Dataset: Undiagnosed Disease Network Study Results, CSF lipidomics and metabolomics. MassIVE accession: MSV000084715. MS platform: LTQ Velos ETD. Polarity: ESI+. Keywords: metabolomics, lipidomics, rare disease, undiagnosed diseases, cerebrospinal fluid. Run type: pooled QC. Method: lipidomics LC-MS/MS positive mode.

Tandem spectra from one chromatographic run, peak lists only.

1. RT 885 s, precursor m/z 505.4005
496.9059 : 100, 488.2243 : 39, 487.3085 : 43, 448.2934 : 12, 447.1456 : 29, 445.3466 : 10, 444.6971 : 12, 421.1169 : 22, 407.3764 : 14, 393.2524 : 9
384.4081 : 10, 357.2267 : 13, 307.1537 : 15, 275.1780 : 9

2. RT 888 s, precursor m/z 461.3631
321.1807 : 31, 307.1612 : 35, 303.1673 : 71, 289.0994 : 100, 155.1042 : 58, 149.0786 : 12, 141.1077 : 84, 99.0955 : 44, 85.0995 : 41

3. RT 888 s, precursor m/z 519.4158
502.1841 : 39, 501.4576 : 100, 483.4791 : 17, 475.3123 : 19, 462.2816 : 13, 461.2781 : 38, 459.9607 : 15, 459.2237 : 45, 445.2206 : 17, 419.2444 : 10
389.1801 : 10, 387.3557 : 10, 384.3501 : 17, 333.2348 : 14

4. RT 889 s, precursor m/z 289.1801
272.1139 : 20, 271.1023 : 100, 261.2899 : 6, 257.2685 : 17, 254.2918 : 6, 247.1800 : 16, 231.1847 : 10, 229.2369 : 15, 227.2434 : 12, 219.2058 : 7
201.1355 : 6, 163.0828 : 10, 153.1504 : 6, 135.0838 : 4

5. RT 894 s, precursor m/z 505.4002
497.2038 : 100, 488.3598 : 27, 487.1622 : 39, 478.8394 : 8, 477.5262 : 8, 461.1282 : 15, 447.1907 : 27, 446.0744 : 13, 445.2564 : 16, 427.9247 : 9
372.3454 : 10, 366.3185 : 11, 351.1723 : 11, 294.0695 : 9

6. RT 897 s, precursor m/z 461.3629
321.1622 : 29, 307.1631 : 37, 303.1437 : 77, 289.1081 : 100, 287.8736 : 4, 155.1640 : 57, 149.0454 : 10, 141.1047 : 85, 113.1157 : 7, 99.0608 : 43
85.0796 : 41, 83.0395 : 10

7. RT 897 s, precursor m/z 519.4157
513.5458 : 9, 508.8833 : 11, 502.3591 : 23, 501.3949 : 100, 477.4978 : 12, 474.8010 : 12, 463.4308 : 10, 461.3701 : 24, 459.2729 : 38, 445.2497 : 15
431.3572 : 10, 313.2971 : 11, 295.2059 : 11, 279.2921 : 9

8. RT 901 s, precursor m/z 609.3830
592.4937 : 41, 591.4080 : 80, 590.6387 : 26, 553.4130 : 55, 551.3583 : 52, 549.2579 : 80, 521.3928 : 17, 479.2704 : 13, 475.3032 : 100, 470.3743 : 29
419.2270 : 64, 363.2508 : 22, 309.2001 : 17, 283.1532 : 85

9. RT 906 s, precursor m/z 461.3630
321.2070 : 35, 307.1827 : 37, 303.0921 : 86, 289.0771 : 100, 155.1065 : 70, 149.0785 : 10, 141.1188 : 83, 113.0725 : 7, 99.1114 : 46, 85.1087 : 44

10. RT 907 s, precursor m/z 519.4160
503.1598 : 6, 502.2921 : 18, 501.3861 : 100, 487.7213 : 7, 461.1595 : 20, 460.5235 : 9, 459.0448 : 26, 445.3454 : 9, 435.0974 : 7, 431.8045 : 6
405.1081 : 6, 313.2298 : 6, 249.2934 : 6, 195.0757 : 6

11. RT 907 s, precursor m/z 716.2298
429.0898 : 26, 371.1031 : 10, 359.0298 : 24, 355.0704 : 100, 341.0186 : 36, 299.0618 : 12, 285.0100 : 11, 281.0515 : 23, 266.9996 : 10, 237.0800 : 53
225.0445 : 5, 223.0645 : 11, 221.0860 : 6, 149.0454 : 6

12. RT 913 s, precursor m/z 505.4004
505.4071 : 100, 497.1109 : 65, 487.4041 : 52, 469.4570 : 11, 447.5125 : 14, 445.5333 : 9, 421.3001 : 11, 417.4050 : 15, 403.3206 : 10, 385.4299 : 9
375.1122 : 13, 370.7715 : 8, 299.1945 : 13, 289.1948 : 8

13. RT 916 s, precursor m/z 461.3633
321.1854 : 31, 307.1958 : 34, 303.1871 : 72, 289.1013 : 100, 155.1152 : 61, 149.0099 : 9, 141.1211 : 87, 113.1287 : 7, 99.0903 : 43, 85.1015 : 42
83.1004 : 7

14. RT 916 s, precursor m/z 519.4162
519.4132 : 100, 502.2477 : 10, 501.3346 : 56, 483.5500 : 11, 475.3484 : 5, 460.9684 : 11, 459.1993 : 9, 445.3821 : 5, 435.0248 : 6, 419.4594 : 5
403.3210 : 6, 387.2491 : 8, 357.1736 : 6, 329.0984 : 5

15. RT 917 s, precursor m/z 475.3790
419.2044 : 100, 335.2807 : 22, 321.1962 : 25, 317.1609 : 46, 307.1469 : 44, 303.1326 : 54, 289.1411 : 58, 169.1299 : 33, 155.0956 : 41, 148.9949 : 12
141.0900 : 64, 113.1291 : 22, 99.0678 : 47, 85.0741 : 37

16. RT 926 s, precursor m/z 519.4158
514.0637 : 11, 513.4515 : 10, 510.9126 : 12, 502.4075 : 19, 501.4184 : 100, 483.3807 : 20, 475.3022 : 9, 461.1958 : 26, 460.2935 : 16, 459.2982 : 19
435.1987 : 17, 389.3443 : 14, 387.4399 : 11, 255.1158 : 9

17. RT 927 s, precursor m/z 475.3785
457.3119 : 16, 335.1893 : 36, 321.2574 : 39, 317.1136 : 73, 307.1503 : 55, 303.0833 : 82, 289.0973 : 100, 169.1338 : 49, 155.1138 : 61, 149.0427 : 16
141.1055 : 86, 113.0800 : 33, 99.0867 : 71, 85.0969 : 43

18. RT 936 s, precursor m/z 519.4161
510.1201 : 13, 502.3775 : 22, 501.4245 : 100, 492.7566 : 14, 491.4060 : 11, 461.3283 : 22, 460.1837 : 9, 459.1486 : 48, 445.2400 : 12, 433.8788 : 9
431.2492 : 9, 419.7087 : 9, 387.2076 : 10, 311.1685 : 10

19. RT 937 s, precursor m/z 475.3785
457.3959 : 17, 335.2307 : 27, 321.2295 : 31, 317.1403 : 68, 307.1948 : 54, 303.1735 : 74, 289.1169 : 100, 169.1293 : 46, 155.1218 : 51, 149.0222 : 16
141.1308 : 74, 113.0953 : 29, 99.1180 : 58, 85.1096 : 48

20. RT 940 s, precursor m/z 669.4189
657.7944 : 8, 624.4286 : 17, 612.3560 : 9, 611.3703 : 39, 607.7269 : 8, 556.3024 : 29, 555.3038 : 100, 500.2440 : 11, 499.2384 : 68, 335.6759 : 8
322.7747 : 8, 283.2643 : 11, 266.9393 : 8, 233.2171 : 8

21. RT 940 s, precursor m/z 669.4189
661.4979 : 12, 660.6077 : 8, 652.5605 : 12, 651.3403 : 37, 633.5045 : 8, 613.3276 : 12, 611.4412 : 100, 609.4009 : 16, 606.3828 : 12, 583.8738 : 14
539.2780 : 12, 537.3365 : 8, 483.3377 : 7, 469.4603 : 8

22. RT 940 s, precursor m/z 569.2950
513.2333 : 11, 457.1704 : 100, 401.1076 : 23

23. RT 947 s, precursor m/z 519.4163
510.7278 : 12, 508.4874 : 8, 502.4022 : 13, 501.5259 : 100, 483.2682 : 13, 475.2697 : 9, 473.4340 : 12, 461.2243 : 32, 459.9643 : 7, 459.0881 : 29
445.4271 : 7, 443.3470 : 8, 431.3572 : 15, 371.2614 : 8

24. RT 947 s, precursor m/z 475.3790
457.4201 : 13, 335.2557 : 31, 321.2958 : 29, 317.1140 : 63, 307.1870 : 50, 303.1203 : 65, 289.0757 : 100, 169.1486 : 43, 155.1424 : 49, 149.1140 : 15
141.1064 : 74, 113.1066 : 32, 99.0827 : 56, 85.1078 : 39

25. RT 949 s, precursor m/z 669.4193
555.3069 : 88, 499.2423 : 100, 410.3813 : 45, 381.2079 : 45, 340.1720 : 42, 269.7563 : 48, 250.0339 : 49, 215.7624 : 46, 160.0916 : 41

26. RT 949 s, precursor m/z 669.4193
660.5674 : 14, 652.7004 : 20, 651.9401 : 42, 651.2002 : 48, 613.3408 : 27, 611.3998 : 100, 609.4655 : 44, 595.3157 : 14, 584.1943 : 15, 571.6016 : 13
539.4122 : 17, 537.3693 : 14, 469.5013 : 25, 383.2519 : 17

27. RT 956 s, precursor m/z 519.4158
502.4113 : 16, 501.4896 : 100, 485.4716 : 9, 483.2518 : 18, 461.2536 : 18, 460.3847 : 8, 459.3531 : 25, 435.1216 : 13, 389.1473 : 9, 387.3373 : 7
371.2365 : 8, 356.3377 : 8, 255.2312 : 9, 180.9951 : 7

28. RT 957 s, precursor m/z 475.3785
457.3238 : 17, 335.1673 : 42, 321.1938 : 41, 317.1307 : 78, 307.1807 : 59, 303.2796 : 70, 289.1112 : 100, 169.1290 : 48, 155.0941 : 67, 149.0229 : 23
141.1049 : 82, 113.0946 : 34, 99.0719 : 64, 85.1075 : 50

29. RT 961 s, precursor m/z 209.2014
191.1018 : 100, 181.1656 : 5, 173.1624 : 8, 167.1949 : 37, 166.1060 : 6, 163.1426 : 9, 153.1533 : 14, 152.1861 : 24, 151.1492 : 9, 149.0475 : 59
139.0640 : 25, 135.1358 : 6, 113.0785 : 6, 111.1329 : 5

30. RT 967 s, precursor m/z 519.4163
514.8181 : 10, 502.3456 : 18, 501.5669 : 100, 500.8871 : 12, 499.8600 : 9, 484.3678 : 15, 483.4922 : 12, 477.2401 : 10, 473.0913 : 9, 461.2050 : 22
460.3281 : 16, 459.2604 : 28, 435.2599 : 12, 329.2565 : 9

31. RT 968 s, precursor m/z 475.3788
475.3849 : 33, 419.2697 : 43, 335.2103 : 35, 321.2998 : 30, 317.1247 : 71, 307.1708 : 60, 303.1416 : 68, 289.1717 : 100, 169.1217 : 51, 155.1463 : 55
141.1290 : 84, 113.1069 : 29, 99.1023 : 63, 85.1096 : 46

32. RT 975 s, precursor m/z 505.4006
496.9668 : 100, 488.1990 : 16, 487.3531 : 92, 475.3694 : 8, 461.0133 : 13, 448.1203 : 10, 447.2544 : 18, 446.1185 : 9, 445.2241 : 22, 429.4414 : 6
427.4315 : 7, 421.0549 : 8, 375.3125 : 7, 347.1356 : 8

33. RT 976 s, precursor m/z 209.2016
192.2437 : 19, 191.0960 : 100, 182.2037 : 56, 167.1045 : 43, 163.2035 : 6, 151.1450 : 9, 149.0465 : 52, 139.1276 : 22, 135.1426 : 7, 121.1280 : 5
100.1225 : 11

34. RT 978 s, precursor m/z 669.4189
658.4536 : 9, 612.3598 : 12, 611.3661 : 51, 556.3074 : 30, 555.3035 : 100, 499.2406 : 46, 497.4255 : 10, 450.1479 : 9, 432.6939 : 9, 405.3534 : 9
397.0677 : 9, 387.0885 : 17, 345.4175 : 9, 121.1081 : 9

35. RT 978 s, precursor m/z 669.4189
651.4622 : 10, 637.4251 : 5, 612.0335 : 4, 611.3256 : 100, 609.2940 : 13, 577.3844 : 4, 455.1656 : 4, 425.1105 : 5

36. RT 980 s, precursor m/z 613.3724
613.3731 : 8, 557.3102 : 52, 556.3081 : 11, 501.2480 : 100, 500.2446 : 47, 499.2410 : 5, 445.1842 : 6, 444.1802 : 5

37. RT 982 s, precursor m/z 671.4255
662.3206 : 15, 653.7463 : 40, 652.9115 : 38, 635.0568 : 11, 627.1684 : 11, 613.3374 : 56, 612.3812 : 100, 611.2893 : 65, 597.0024 : 14, 586.3941 : 14
559.3058 : 23, 541.4394 : 12, 487.3165 : 16, 482.9753 : 12

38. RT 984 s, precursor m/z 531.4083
513.3976 : 44, 345.2111 : 100, 291.1969 : 31, 273.1931 : 40, 167.2175 : 4

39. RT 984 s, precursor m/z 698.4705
681.6350 : 20, 680.5972 : 10, 611.4800 : 100

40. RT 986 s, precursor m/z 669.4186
651.4189 : 14, 613.3619 : 11, 611.4079 : 100, 609.2291 : 11, 595.4258 : 12, 571.5112 : 7, 545.3673 : 9, 539.3763 : 9, 497.3996 : 10, 429.2817 : 6
409.2033 : 10, 401.3519 : 7, 385.3397 : 6, 365.1677 : 9

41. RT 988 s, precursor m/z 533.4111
111.1172 : 5, 106.9964 : 87, 106.0040 : 18, 105.0006 : 100, 97.1011 : 6

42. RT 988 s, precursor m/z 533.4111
515.3733 : 93, 347.2310 : 100, 346.3071 : 44, 345.2873 : 18, 293.2038 : 26, 292.2274 : 13, 291.2229 : 9, 275.1977 : 37, 274.2330 : 20, 273.2503 : 15
185.1689 : 5, 111.1259 : 10

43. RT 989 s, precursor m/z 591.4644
582.2136 : 15, 574.4412 : 39, 573.4872 : 94, 567.6990 : 8, 555.3396 : 13, 535.3147 : 8, 533.5015 : 100, 532.4111 : 53, 531.4083 : 17, 529.3150 : 8
507.2074 : 8, 405.0925 : 8, 387.1786 : 11, 308.9290 : 10

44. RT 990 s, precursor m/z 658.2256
313.0966 : 4, 311.0988 : 5, 239.0765 : 39, 238.0805 : 29, 237.0799 : 100, 163.0609 : 7

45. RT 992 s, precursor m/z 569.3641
569.3699 : 75, 551.2699 : 6, 329.1201 : 100

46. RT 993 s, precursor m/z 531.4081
513.3763 : 55, 345.1813 : 100, 291.2049 : 30, 273.1959 : 46, 185.1876 : 5, 111.1022 : 9

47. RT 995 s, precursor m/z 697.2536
680.6132 : 67, 679.7338 : 100, 678.8916 : 83, 639.5560 : 49, 638.6691 : 49, 637.4852 : 60, 636.8566 : 28, 623.3284 : 27, 612.1191 : 47, 599.6279 : 24
469.3044 : 23, 457.3702 : 21, 453.1384 : 19, 401.2477 : 58

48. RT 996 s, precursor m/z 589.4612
572.2610 : 8, 571.5006 : 12, 532.3233 : 7, 531.3918 : 100, 529.7563 : 9, 504.9732 : 5, 504.2053 : 4

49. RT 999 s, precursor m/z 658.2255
313.0956 : 5, 311.0984 : 6, 239.0762 : 41, 238.0804 : 30, 237.0798 : 100, 163.0609 : 8

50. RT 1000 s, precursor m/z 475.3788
475.3790 : 33, 335.1974 : 30, 321.1696 : 29, 317.1239 : 70, 307.1494 : 52, 303.1005 : 72, 289.1048 : 100, 169.1477 : 50, 155.1273 : 54, 148.9861 : 16
141.1239 : 72, 113.0517 : 34, 99.1181 : 57, 85.0753 : 39

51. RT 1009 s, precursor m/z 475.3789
457.1338 : 14, 335.2264 : 27, 321.2220 : 27, 317.1566 : 67, 307.1924 : 39, 303.1146 : 67, 289.1079 : 100, 169.1216 : 47, 155.1173 : 50, 141.1035 : 76
113.0926 : 31, 99.0984 : 58, 85.1176 : 35, 83.0968 : 14

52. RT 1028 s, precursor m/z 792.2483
774.6797 : 16, 773.6990 : 9, 757.2585 : 27, 743.1011 : 100, 732.5968 : 6, 727.2910 : 7, 505.1995 : 33, 504.1636 : 13, 503.2896 : 12, 447.2095 : 12
431.1454 : 13, 430.1839 : 6, 373.1566 : 11, 371.1671 : 11

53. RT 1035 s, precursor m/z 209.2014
191.1129 : 100, 177.1986 : 4, 173.2089 : 4, 168.0457 : 5, 167.1274 : 39, 166.1948 : 10, 163.2061 : 10, 151.1311 : 5, 149.0583 : 53, 139.1642 : 24
124.1335 : 6

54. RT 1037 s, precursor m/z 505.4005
497.5515 : 20, 496.8948 : 100, 488.2663 : 33, 487.3678 : 84, 469.3307 : 8, 447.2344 : 23, 446.3667 : 12, 445.2039 : 27, 443.2206 : 7, 439.2960 : 11
431.3382 : 11, 421.0138 : 18, 403.3611 : 9, 333.2085 : 8

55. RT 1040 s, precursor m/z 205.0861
205.0868 : 100, 192.0850 : 8, 187.1131 : 12, 184.0738 : 6, 177.1283 : 12, 177.0915 : 13, 163.1117 : 15, 159.1171 : 18, 149.1336 : 11, 135.1170 : 9
135.0814 : 12, 134.0954 : 6, 115.0213 : 5, 105.0531 : 6

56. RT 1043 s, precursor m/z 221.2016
204.1635 : 37, 203.2022 : 100, 193.1631 : 22, 179.1094 : 28, 175.1541 : 32, 165.0878 : 16, 163.1832 : 28, 162.0448 : 12, 161.0846 : 30, 133.1230 : 13
124.8982 : 12, 123.1461 : 11, 111.1151 : 9, 109.1083 : 12

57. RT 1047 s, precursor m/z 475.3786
457.3109 : 22, 335.2267 : 23, 321.1618 : 15, 317.0573 : 73, 307.1728 : 33, 303.0502 : 58, 289.0979 : 100, 169.1113 : 45, 155.1008 : 45, 148.9670 : 22
141.1310 : 63, 113.1006 : 26, 99.0846 : 50, 85.0436 : 30

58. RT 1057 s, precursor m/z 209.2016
192.1321 : 16, 191.1022 : 100, 182.1942 : 53, 167.0910 : 34, 166.2104 : 12, 163.1871 : 8, 153.1425 : 13, 152.1058 : 26, 151.1486 : 7, 149.0392 : 56
139.1248 : 32, 135.1638 : 5, 124.1611 : 12, 113.1454 : 8

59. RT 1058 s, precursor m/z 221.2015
204.2300 : 13, 203.1688 : 100, 179.1114 : 22, 177.1449 : 9, 175.1636 : 15, 162.0797 : 15, 161.0958 : 21, 159.1222 : 5, 133.1492 : 4

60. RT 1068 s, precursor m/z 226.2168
209.2477 : 22, 168.1756 : 13, 167.1698 : 100, 166.1219 : 79, 150.1827 : 34, 141.1537 : 54

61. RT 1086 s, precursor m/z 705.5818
186.0779 : 11, 185.0773 : 25, 184.0736 : 100

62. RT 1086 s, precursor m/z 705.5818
687.6248 : 11, 186.0499 : 9, 185.0524 : 26, 184.0522 : 100

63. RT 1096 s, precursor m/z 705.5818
186.0782 : 12, 185.0774 : 28, 184.0738 : 100

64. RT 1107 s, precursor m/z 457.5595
325.1635 : 5, 121.0417 : 100

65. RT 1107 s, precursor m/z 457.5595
439.3763 : 8, 399.1762 : 5, 397.1299 : 6, 121.0343 : 100

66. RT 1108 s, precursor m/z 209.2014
192.2367 : 23, 191.0803 : 100, 182.2144 : 72, 168.0651 : 7, 167.0959 : 39, 163.1307 : 4, 153.1019 : 15, 152.1189 : 24, 151.0943 : 10, 149.0962 : 66
139.1001 : 40, 124.1506 : 11

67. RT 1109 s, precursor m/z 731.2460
682.2538 : 100, 681.5517 : 14, 237.1071 : 8, 184.0728 : 18

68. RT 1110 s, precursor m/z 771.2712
712.4395 : 38, 711.4335 : 67, 656.1369 : 4, 632.0145 : 4, 550.4955 : 6, 549.4856 : 13, 184.0735 : 74, 162.9561 : 100

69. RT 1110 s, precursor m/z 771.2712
712.4786 : 44, 711.4575 : 100

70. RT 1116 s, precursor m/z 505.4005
497.0380 : 100, 488.4015 : 20, 487.3921 : 60, 478.3437 : 6, 471.3177 : 7, 469.3970 : 8, 459.4006 : 7, 445.3317 : 15, 428.4131 : 8, 416.9386 : 16
410.8420 : 10, 283.0992 : 16, 282.0992 : 8, 281.1098 : 15

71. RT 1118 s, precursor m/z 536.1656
415.0379 : 41, 359.0296 : 10, 344.9772 : 18, 341.0187 : 16, 326.9664 : 14, 299.0625 : 62, 281.0520 : 100, 239.0957 : 4, 223.0643 : 10, 221.0849 : 13
167.0558 : 6, 149.0453 : 47, 147.0661 : 16

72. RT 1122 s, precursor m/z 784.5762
186.1244 : 9, 185.0417 : 29, 184.0386 : 100

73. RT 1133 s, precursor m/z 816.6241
799.6523 : 100, 798.7181 : 37, 797.6768 : 34, 781.6023 : 6, 780.6866 : 10, 758.6036 : 11, 757.6652 : 25, 756.6063 : 12, 731.4741 : 6, 687.8023 : 8
675.5246 : 20, 631.5919 : 17, 502.3610 : 17, 478.3542 : 10

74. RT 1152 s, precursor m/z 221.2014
204.1536 : 21, 203.1347 : 100, 193.1617 : 11, 179.1046 : 11, 175.2112 : 23, 163.1011 : 16, 162.1193 : 7, 125.1184 : 8

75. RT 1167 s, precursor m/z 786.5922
743.4890 : 7, 727.5719 : 4, 656.5004 : 5, 186.0724 : 11, 185.0699 : 23, 184.0559 : 100

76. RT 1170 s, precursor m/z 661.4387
661.4396 : 47, 605.3774 : 100, 549.3146 : 86, 493.2518 : 25

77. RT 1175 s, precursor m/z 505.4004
505.4059 : 100, 497.1068 : 38, 488.4385 : 15, 487.5327 : 19, 486.8461 : 4, 469.3730 : 5, 463.7521 : 3, 461.1721 : 3, 449.4370 : 4, 447.2846 : 8
445.3509 : 10, 443.3142 : 3, 420.0249 : 3, 417.2865 : 3

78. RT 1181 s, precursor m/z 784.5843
767.5654 : 5, 766.5411 : 8, 725.5095 : 7, 184.0385 : 100

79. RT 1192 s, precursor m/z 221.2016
204.1693 : 36, 203.1619 : 100, 193.1295 : 20, 179.1300 : 16, 177.2215 : 6, 175.0925 : 35, 165.1213 : 17, 163.2078 : 38, 162.0318 : 5, 161.1562 : 23
111.0559 : 5

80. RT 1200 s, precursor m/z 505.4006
505.3990 : 100, 497.0056 : 73, 488.3505 : 23, 487.3724 : 31, 469.3868 : 12, 459.3257 : 4, 449.1939 : 10, 447.2483 : 16, 446.2237 : 7, 445.2807 : 12
417.3002 : 4, 393.2717 : 4, 283.1546 : 4, 253.0437 : 5

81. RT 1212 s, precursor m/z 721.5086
704.8113 : 66, 703.7477 : 100, 702.7960 : 41, 694.0059 : 41, 691.6768 : 39, 673.8616 : 37, 663.1998 : 36, 661.4882 : 74, 591.4655 : 40, 549.4780 : 33
548.5872 : 86, 463.2589 : 40, 284.1841 : 35, 283.2431 : 33

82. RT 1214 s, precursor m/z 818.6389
801.7602 : 5, 800.7904 : 7, 782.7062 : 4, 760.7527 : 100

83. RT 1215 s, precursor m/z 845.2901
826.9731 : 26, 815.0590 : 29, 799.6221 : 36, 786.6193 : 33, 785.6504 : 80, 784.7692 : 97, 774.6382 : 82, 760.6726 : 100, 506.4735 : 28, 505.4133 : 67
504.3806 : 95, 478.4111 : 52, 307.3538 : 34, 281.3318 : 43

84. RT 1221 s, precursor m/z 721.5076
710.1553 : 100, 704.7786 : 54, 703.4761 : 51, 663.4162 : 99, 645.1817 : 77, 635.6472 : 49, 591.3510 : 46, 587.9258 : 74, 573.5320 : 43, 521.6639 : 42
494.3936 : 71, 462.2845 : 62, 325.4037 : 94, 297.0908 : 60

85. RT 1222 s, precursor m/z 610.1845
415.0378 : 10, 400.9855 : 16, 355.0707 : 100, 299.0623 : 13, 285.0105 : 22, 281.0519 : 22, 266.9997 : 11, 239.0957 : 8, 221.0849 : 32, 149.0452 : 14
147.0660 : 5

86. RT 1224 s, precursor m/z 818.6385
818.6331 : 100, 801.7652 : 36, 800.7313 : 10, 799.7654 : 11, 783.6837 : 8, 782.6976 : 8, 760.7664 : 48, 759.6986 : 14, 758.8473 : 14, 677.6677 : 10
633.6006 : 12, 562.4471 : 7, 504.4838 : 16, 478.2913 : 7

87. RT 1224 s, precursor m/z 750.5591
732.6347 : 27, 731.9343 : 7, 692.8069 : 13, 692.0127 : 19, 663.5953 : 8, 626.6132 : 99, 625.5991 : 100, 609.6711 : 12, 604.7210 : 9, 392.3304 : 18
390.3008 : 52, 364.2813 : 14, 361.2197 : 11, 184.1428 : 8

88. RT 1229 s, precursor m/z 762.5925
762.5891 : 5, 185.0445 : 20, 184.0571 : 100

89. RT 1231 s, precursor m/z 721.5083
716.6162 : 12, 705.0291 : 5, 703.7960 : 5, 686.5612 : 6, 670.1365 : 13, 663.4055 : 15, 661.6447 : 12, 607.1864 : 8, 597.6048 : 100, 596.7634 : 92
587.3161 : 7, 523.4337 : 6, 519.5225 : 5, 453.7833 : 17

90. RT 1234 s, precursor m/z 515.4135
347.1857 : 11, 329.1785 : 100, 143.0179 : 10

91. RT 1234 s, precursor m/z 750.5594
387.2910 : 8, 186.0784 : 6, 185.0773 : 17, 184.0737 : 100, 146.9821 : 15
